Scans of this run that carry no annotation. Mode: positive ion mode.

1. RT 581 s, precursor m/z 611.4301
s [50-100%] | 611.4299
w [0-10%] | 173.1573

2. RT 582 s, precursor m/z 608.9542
s [50-100%] | 173.1569, 117.0935

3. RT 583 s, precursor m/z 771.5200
s [50-100%] | 771.5231
m [10-50%] | 117.0909, 679.4662
w [0-10%] | 447.2991, 621.4257, 737.5060, 505.3419, 115.0763, 175.1357, 157.1065, 563.3811, 389.2570, 561.3771, 622.4388, 371.2458, 186.1272, 233.1781, 87.0439

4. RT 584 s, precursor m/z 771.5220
s [50-100%] | 771.5240
m [10-50%] | 447.2979
w [0-10%] | 563.3815, 115.0764, 737.5106, 387.2437, 679.4617, 175.1323, 117.0925, 621.4212, 445.2832, 749.0244, 389.2554, 561.3757, 87.0459, 505.3325, 157.1228, 735.5080

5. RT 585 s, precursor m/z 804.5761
s [50-100%] | 505.3410, 389.2560, 117.0921, 563.3806, 447.3008, 621.4285, 679.4674, 175.1349
m [10-50%] | 737.5117, 115.0767, 233.1775, 795.5489, 622.4262, 186.1251, 503.3292, 313.2023, 157.1237, 331.2117

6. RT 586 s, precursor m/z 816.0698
s [50-100%] | 816.0693
w [0-10%] | 814.5612, 563.3848, 505.3377, 679.4682, 389.2559, 175.1356, 447.2959, 186.1258, 621.4266, 737.5092, 117.0904, 337.1078, 795.5485, 157.1071, 796.5668, 157.1250, 506.3442

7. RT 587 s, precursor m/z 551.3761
s [50-100%] | 551.3745
m [10-50%] | 203.0937, 249.0664
w [0-10%] | 174.0712, 232.1186, 155.0790, 233.1130, 282.2838, 204.0943, 299.3189, 447.3013, 175.0688, 481.2235

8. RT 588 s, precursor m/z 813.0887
s [50-100%] | 117.0932, 505.3432, 679.4640, 447.2979, 175.1347, 621.4242, 563.3855, 389.2563, 737.5076
m [10-50%] | 186.1250, 337.1075, 157.1041, 115.0766, 157.1241, 795.5435, 233.1772, 273.1883, 448.2997

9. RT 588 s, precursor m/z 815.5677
s [50-100%] | 815.5664
w [0-10%] | 621.4221, 447.3009, 679.4699, 563.3788, 389.2543, 186.1258, 737.5089, 175.1359, 505.3431, 215.1423, 795.5553, 157.1043, 506.3527, 117.0898, 233.1799, 503.3219, 331.2139

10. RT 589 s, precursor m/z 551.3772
s [50-100%] | 551.3748
m [10-50%] | 203.0970
w [0-10%] | 249.0673, 307.1150, 232.1172, 389.2527, 204.0960, 233.1230, 175.0690, 247.0512, 549.3403, 117.0940, 424.1993, 539.2750, 174.0804, 209.0346, 481.2400, 365.1514

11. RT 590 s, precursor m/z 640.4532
s [50-100%] | 640.4512
w [0-10%] | 325.2021, 337.1080

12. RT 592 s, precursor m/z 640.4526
s [50-100%] | 640.4509
w [0-10%] | 337.1087, 173.1563

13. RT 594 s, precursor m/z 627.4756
s [50-100%] | 624.0378
m [10-50%] | 173.1549, 115.1120, 117.0922, 542.0179, 625.0431, 174.1614, 311.2274, 429.2833, 231.1970
w [0-10%] | 371.2492, 101.0974, 485.3577, 543.3906, 427.3141, 625.3945, 369.2606, 601.4277

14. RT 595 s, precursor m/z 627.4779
s [50-100%] | 624.0393
m [10-50%] | 173.1553, 115.1116, 625.0412, 429.2865, 542.0124, 117.0903
w [0-10%] | 311.2233, 487.3295, 369.2607, 427.3131, 624.3814, 561.3989, 503.3556, 231.1967, 371.2456, 485.3433, 479.9948

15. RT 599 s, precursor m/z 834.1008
s [50-100%] | 447.2956, 505.3409, 563.3812, 389.2538, 679.4657, 175.1345, 621.4243, 117.0911, 737.5097
m [10-50%] | 795.5544, 115.0763, 157.1045, 186.1250, 157.1236, 680.4690, 233.1779, 738.5143, 99.0809

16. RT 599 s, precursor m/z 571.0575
s [50-100%] | 571.0563
w [0-10%] | 174.0775, 203.0930, 337.1099, 447.2964, 247.0518, 389.2495, 175.0721, 365.1492, 249.0600, 209.0335, 366.1536

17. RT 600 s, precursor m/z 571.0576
s [50-100%] | 571.0563
w [0-10%] | 174.0717, 232.1183, 175.0703, 563.3782, 249.0654, 203.0931, 389.2635, 204.0907, 261.1374, 447.2996, 117.0950, 289.0996, 481.2415, 569.3962, 505.3526, 290.1537

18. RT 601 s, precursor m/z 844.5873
s [50-100%] | 844.5878
w [0-10%] | 389.2541, 679.4672, 563.3796, 621.4059, 505.3472, 447.2957, 175.1338, 233.1795, 737.5042, 186.1258, 506.3447, 115.0753, 795.5535, 448.3042, 117.0896, 622.4272, 445.2878

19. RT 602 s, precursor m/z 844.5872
s [50-100%] | 844.5883
w [0-10%] | 563.3892, 447.2972, 679.4646, 175.1372, 389.2568, 621.4218, 737.5048, 505.3382, 117.0909, 331.2135, 157.1227, 215.1489, 680.4713, 503.3236, 157.1071, 842.1240, 291.2302

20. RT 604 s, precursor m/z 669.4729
s [50-100%] | 669.4689
w [0-10%] | 667.4131, 173.1549, 286.8843, 667.3416

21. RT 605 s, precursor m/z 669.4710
s [50-100%] | 669.4711
w [0-10%] | 667.4051, 365.1425, 173.1565, 115.1118, 325.2077

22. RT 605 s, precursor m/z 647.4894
s [50-100%] | 337.1079
m [10-50%] | 117.0904, 173.1564, 175.1346, 338.1110
w [0-10%] | 115.1124, 337.0317, 59.0518

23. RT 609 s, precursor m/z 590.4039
s [50-100%] | 590.4039
w [0-10%] | 174.0747, 563.3816, 447.2917, 175.0738, 423.1937

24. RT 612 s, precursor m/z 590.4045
s [50-100%] | 590.4025
w [0-10%] | 174.0746, 505.3394, 563.3845, 155.0794, 389.2577, 447.2952, 232.1151, 249.0647, 203.0958, 247.0486, 157.1044, 117.0920, 175.1388, 204.0932, 588.7198, 99.0831, 262.1328

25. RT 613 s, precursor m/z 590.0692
s [50-100%] | 590.0689
w [0-10%] | 174.0727, 203.0979, 232.1128, 447.2963, 249.0707, 261.1317, 209.0313, 563.3751, 389.2543, 438.2951, 505.3357, 155.0782, 99.0781, 387.2284, 539.2861, 204.0927, 496.3332

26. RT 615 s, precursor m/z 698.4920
s [50-100%] | 698.4943
w [0-10%] | 173.1553, 487.3342

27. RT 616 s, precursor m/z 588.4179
s [50-100%] | 232.1171, 174.0726, 558.0186, 203.0930, 249.0660, 563.3737, 175.0714, 261.1329, 447.2958, 204.0925, 251.0675
m [10-50%] | 175.1370, 155.0784, 365.1468, 247.0519, 586.0561, 380.2426, 117.0932

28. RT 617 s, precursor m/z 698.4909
s [50-100%] | 698.4920
w [0-10%] | 173.1547

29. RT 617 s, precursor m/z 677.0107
s [50-100%] | 365.1379
m [10-50%] | 337.1060, 117.0927, 366.1429, 175.1343
w [0-10%] | 173.1560, 338.1135, 288.8792, 252.8618, 286.8904, 115.1135, 190.9032, 99.0800

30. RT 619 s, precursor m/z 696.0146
s [50-100%] | 173.1536
m [10-50%] | 429.2794

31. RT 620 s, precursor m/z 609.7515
s [50-100%] | 609.7505
w [0-10%] | 117.0931, 108.0857, 445.2765, 561.3668, 215.1470, 447.2973, 563.3785, 380.2506, 157.1266, 233.1155

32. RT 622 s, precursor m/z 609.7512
s [50-100%] | 609.7506
w [0-10%] | 505.3372, 174.0722, 563.3757, 447.3077, 608.0767, 232.1143, 389.2541, 467.3171, 117.0956, 157.1175, 496.3235, 204.0936, 203.0990, 175.1324, 234.1187, 503.3179, 249.0519

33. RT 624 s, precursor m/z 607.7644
s [50-100%] | 389.2552, 505.3441, 117.0908, 447.2966, 174.0744, 175.0715, 203.0947, 232.1131
m [10-50%] | 155.0780, 563.3860, 438.2958, 409.2661, 249.0655, 371.2480, 313.2003, 342.2253, 467.8119, 331.2078

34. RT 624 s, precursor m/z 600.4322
s [50-100%] | 447.2974, 389.2532, 467.3126, 409.2696, 117.0908, 380.2483
m [10-50%] | 505.3418, 438.2916, 351.2267, 496.3335, 409.7737, 525.3511, 371.2457, 563.3846, 438.7912, 313.2003, 448.2953, 331.2156

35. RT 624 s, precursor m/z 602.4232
s [50-100%] | 447.2998, 409.2679, 389.2548, 380.2505, 438.2925, 467.3100, 505.3359
m [10-50%] | 467.8135, 438.7947, 409.7747, 351.2269, 117.0914, 525.3524, 371.2417, 175.1330, 186.1258, 496.3324, 563.3828

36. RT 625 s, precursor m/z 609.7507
s [50-100%] | 609.7502
w [0-10%] | 563.3803, 117.0913, 447.3014, 505.3389, 467.3152, 232.1150, 389.2557, 249.0638, 261.1348, 409.7720, 351.2294, 496.3343, 175.1319, 331.2123, 438.2970, 175.0719, 174.0743

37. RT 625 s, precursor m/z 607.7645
s [50-100%] | 232.1170, 203.0958, 447.2950, 261.1382, 505.3346, 174.0746, 389.2590, 155.0831, 409.2750
m [10-50%] | 563.3793, 249.0671, 117.0927, 438.2930, 331.2133, 204.0910, 233.1160, 525.3609, 539.2814

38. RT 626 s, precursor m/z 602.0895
s [50-100%] | 447.2979, 409.2713, 389.2536, 438.2903, 380.2498, 505.3378
m [10-50%] | 351.2258, 467.3129, 313.2018, 563.3787, 496.3330, 117.0919, 438.7941, 467.8155, 175.1349, 409.7708, 380.7516, 371.2453

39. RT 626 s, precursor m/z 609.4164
s [50-100%] | 609.4152
w [0-10%] | 174.0735, 505.3441, 203.0941, 232.1173, 563.3765, 389.2551, 249.0638, 447.2979, 175.1363, 438.2946, 117.0930, 262.1351, 155.0780, 307.1035, 438.7900, 157.1034, 175.0739

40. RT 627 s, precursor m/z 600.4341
s [50-100%] | 447.2963, 409.2708, 438.2924, 389.2560, 380.2478, 467.3118, 505.3395, 117.0908, 496.3333, 371.2452
m [10-50%] | 563.3829, 313.2011, 525.3549, 351.2298, 438.7916, 157.1047, 380.7520, 175.1354

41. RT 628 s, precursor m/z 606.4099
s [50-100%] | 447.2956, 155.0796, 174.0719, 409.2682, 389.2552, 203.0951, 232.1178, 175.0733
m [10-50%] | 467.3108, 117.0935, 563.3834, 505.3427, 438.7946, 467.8185, 409.7695, 439.2988, 157.1065, 204.0906

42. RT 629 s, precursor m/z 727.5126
s [50-100%] | 727.5151
w [0-10%] | 173.1534, 117.0942

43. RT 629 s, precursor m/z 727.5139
s [50-100%] | 727.5122
w [0-10%] | 87.0452, 108.0860

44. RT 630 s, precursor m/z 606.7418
s [50-100%] | 447.2968, 117.0926, 261.1347, 232.1147, 409.2694, 115.0745, 203.0954, 389.2504
m [10-50%] | 175.1330, 496.3379, 262.1334, 409.7710, 438.2845, 175.0714, 155.0779, 174.0743, 563.3782, 505.3428

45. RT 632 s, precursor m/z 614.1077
s [50-100%] | 610.7552, 175.1352, 108.0844, 611.0924, 233.1759
m [10-50%] | 447.2952, 610.4258, 117.0905, 505.3417, 563.3829, 174.0748, 87.0441, 115.0743, 611.8964, 389.2397, 331.2100, 157.1042, 611.3918

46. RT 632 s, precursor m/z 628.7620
s [50-100%] | 628.7634
w [0-10%] | 249.0641, 261.1384, 174.0667

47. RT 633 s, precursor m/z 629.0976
s [50-100%] | 629.0988
w [0-10%] | 505.3409, 447.2952, 389.2574, 175.1321, 409.2750, 174.0681, 203.0960, 621.4258, 627.4054, 563.3815, 445.2940, 423.1904

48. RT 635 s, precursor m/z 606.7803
s [50-100%] | 117.0905, 175.1336, 108.0869
m [10-50%] | 87.0438, 115.0770, 99.0816, 233.1763, 157.1210, 175.0713, 174.0712, 233.1115, 563.3900, 232.1185

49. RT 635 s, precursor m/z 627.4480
s [50-100%] | 624.0413
m [10-50%] | 625.0309, 447.2974, 563.3820, 261.1381, 438.7950, 505.3351, 438.2980, 621.4204, 467.3105, 351.2275, 624.3818, 117.0912, 380.2498
w [0-10%] | 155.0792, 409.2743, 389.2594, 203.0949

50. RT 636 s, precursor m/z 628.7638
s [50-100%] | 628.7631
w [0-10%] | 447.2964, 505.3335, 467.3142, 563.3792, 232.1183, 621.4247, 174.0731, 175.1339, 203.0953, 117.0928, 380.2519, 389.2542, 261.1351, 204.0978, 409.2682, 438.2908, 564.3858

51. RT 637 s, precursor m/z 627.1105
s [50-100%] | 624.0383
m [10-50%] | 447.2981, 505.3368, 389.2584, 438.2956, 174.0731, 409.2704, 621.4284
w [0-10%] | 625.0460, 563.3843, 496.8384, 467.8140, 467.3146, 542.0180, 232.1151, 622.4259, 624.3890, 331.2161

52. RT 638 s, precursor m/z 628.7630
s [50-100%] | 628.7629
w [0-10%] | 447.2928, 505.3369, 389.2551, 563.3821, 409.2726, 621.4194, 467.3132, 117.0910, 203.0943, 232.1119, 331.2141, 438.7911, 380.2448, 233.1131, 496.3287, 371.2494, 438.2906

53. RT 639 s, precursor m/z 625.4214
s [50-100%] | 622.0330
m [10-50%] | 623.0353, 540.0095
w [0-10%] | 477.9930, 558.0215, 393.9735, 475.9995, 455.9885

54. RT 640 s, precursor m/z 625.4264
s [50-100%] | 622.0325
m [10-50%] | 623.0361, 540.0093
w [0-10%] | 477.9926, 558.0191, 393.9739, 475.9985, 455.9908, 541.0114

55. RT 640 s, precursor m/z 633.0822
s [50-100%] | 629.7653, 629.4311
m [10-50%] | 630.1001, 629.0976, 630.4321
w [0-10%] | 447.2962, 628.7620, 621.4190, 286.8871, 630.7665, 117.0919, 563.3890, 108.0865, 261.1372, 87.0432, 629.8712, 232.1171, 249.0660

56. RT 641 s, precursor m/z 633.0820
s [50-100%] | 629.4322, 629.7670
m [10-50%] | 630.1000, 629.0900
w [0-10%] | 630.4407, 621.4291, 628.7672, 630.7777, 288.8820, 307.1090, 447.2948, 505.3404, 365.1473, 174.0738, 286.8856, 563.3801, 203.0912, 249.0659

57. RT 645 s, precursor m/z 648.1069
s [50-100%] | 648.1056, 337.1067
m [10-50%] | 338.1076
w [0-10%] | 438.2909, 203.0955, 397.2223

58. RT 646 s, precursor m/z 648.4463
s [50-100%] | 648.4448
m [10-50%] | 337.1074
w [0-10%] | 338.1078, 186.1235, 175.1388, 438.2961, 157.1243, 447.2975, 387.2473, 232.1151, 621.4061, 467.8186

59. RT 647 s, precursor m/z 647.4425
s [50-100%] | 647.4390, 337.1091
m [10-50%] | 409.2665, 389.2578, 338.1123, 447.2959
w [0-10%] | 467.3103, 496.3347, 380.2463, 621.4254, 313.2019, 503.3226, 115.0746, 232.1118, 155.0824, 175.1351, 365.1499

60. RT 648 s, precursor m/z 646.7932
s [50-100%] | 337.1101
m [10-50%] | 447.2966, 409.2672, 313.2028, 505.3430, 621.4135, 389.2559, 438.2930, 117.0920, 563.3828, 561.3674, 380.2485, 203.0932, 351.2295, 371.2476, 467.8181, 467.3095, 351.7350

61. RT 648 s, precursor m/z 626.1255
s [50-100%] | 623.0349
m [10-50%] | 624.0368, 622.0336
w [0-10%] | 541.0125, 540.0076, 623.3792, 478.9955, 559.0227, 477.9913, 117.0913, 622.9283, 477.0022

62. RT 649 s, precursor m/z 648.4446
s [50-100%] | 648.4437
m [10-50%] | 337.1069
w [0-10%] | 438.2914, 447.3004, 621.4205, 117.0926, 409.2699, 467.3087, 389.2546, 505.3409, 496.3285, 448.3008, 203.0947, 380.2459, 496.8312, 186.1253, 563.3828, 331.2166

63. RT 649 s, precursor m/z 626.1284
s [50-100%] | 623.0356
m [10-50%] | 624.0374
w [0-10%] | 622.0343, 541.0126, 559.0250, 478.9942, 175.1347, 623.3785, 540.0091, 117.0912

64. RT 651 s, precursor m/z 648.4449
s [50-100%] | 648.4445
w [0-10%] | 337.1070, 447.2976, 389.2520, 505.3383, 621.4238, 563.3806, 380.2543, 438.2898, 496.3359, 467.8147, 409.2707, 174.0757, 371.2436, 117.0906, 313.1999, 409.7726, 525.3498

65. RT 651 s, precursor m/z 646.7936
s [50-100%] | 447.2934, 389.2553, 621.4202, 409.2720, 438.2929, 496.3312, 337.1072, 563.3813, 467.3076, 505.3417, 496.8388, 175.1349, 438.7923, 313.1979
m [10-50%] | 351.2281, 380.2472, 525.3580, 232.1135

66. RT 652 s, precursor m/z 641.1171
s [50-100%] | 447.2987, 438.2917, 409.2715, 389.2552, 467.3121, 380.2474, 117.0922, 496.3332, 505.3392, 525.3560
m [10-50%] | 351.2284, 563.3792, 467.8141, 313.2010, 438.7948, 409.7728, 621.4224, 186.1259

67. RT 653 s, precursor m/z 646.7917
s [50-100%] | 447.2939, 563.3785, 505.3384, 438.2881, 621.4218, 337.1071, 389.2518, 467.3142, 232.1154, 409.2667
m [10-50%] | 525.3555, 331.2120, 380.2488, 117.0927, 175.1345, 496.3335, 351.2268, 371.2484

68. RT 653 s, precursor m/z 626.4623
s [50-100%] | 623.0364
m [10-50%] | 624.0384
w [0-10%] | 117.0917, 541.0112, 622.0327, 623.3841, 115.0765, 175.1336, 478.9995, 87.0445, 157.1238, 559.0258, 624.3893, 477.0058, 622.8900, 540.0080, 99.0815, 393.9788

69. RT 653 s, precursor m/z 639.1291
s [50-100%] | 409.2686, 467.3114, 438.2911, 447.2964, 389.2540, 409.7732, 380.2500, 496.3324
m [10-50%] | 505.3356, 438.7922, 371.2442, 467.8129, 313.1994, 117.0915, 157.1056, 351.2269, 380.7504, 621.4236

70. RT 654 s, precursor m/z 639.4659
s [50-100%] | 438.2913, 389.2555, 409.2703, 380.2489, 467.3130, 447.2974, 438.7913, 117.0916, 496.3346, 505.3394
m [10-50%] | 467.8145, 351.2277, 621.4250, 313.2024, 409.7689, 563.3794, 525.3572, 496.8337

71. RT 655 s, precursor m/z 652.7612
s [50-100%] | 649.1119, 649.4493
m [10-50%] | 337.1070, 648.7774, 649.7827
w [0-10%] | 621.4243, 652.7622, 338.1129, 365.1536, 249.0626, 563.3801, 505.3354, 447.3021, 203.0930, 650.1196, 307.1035, 247.0518, 650.4592

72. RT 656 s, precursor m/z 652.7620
s [50-100%] | 649.1150, 649.4456
m [10-50%] | 337.1064, 649.7792, 648.7737
w [0-10%] | 652.7647, 648.4484, 505.3361, 621.4241, 174.0744, 481.2313, 650.1193, 338.1135, 307.1074, 389.2560, 365.1516, 261.1374, 305.0870

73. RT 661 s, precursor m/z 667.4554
s [50-100%] | 667.4563
w [0-10%] | 621.4182, 525.3533, 503.3264, 467.3137, 447.2932, 445.2712, 313.1959, 505.3399, 380.2529, 261.1360, 351.7264, 186.1267, 387.2384

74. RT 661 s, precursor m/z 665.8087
s [50-100%] | 447.2927, 621.4255, 563.3790, 117.0911
m [10-50%] | 409.2647, 467.8098, 663.4707, 487.3205, 232.1116, 351.2299, 467.3056, 525.3586, 365.1369, 371.2525, 438.2832, 496.8370, 554.3713, 203.0929

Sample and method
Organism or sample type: Homo sapiens
Mass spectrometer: maXis
Preparation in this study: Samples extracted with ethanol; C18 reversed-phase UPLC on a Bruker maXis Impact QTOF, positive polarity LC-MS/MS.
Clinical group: healthy late preterm infant
Method: C18 RP-UPLC maXis Impact positive mode
Material: skin swab
Keywords: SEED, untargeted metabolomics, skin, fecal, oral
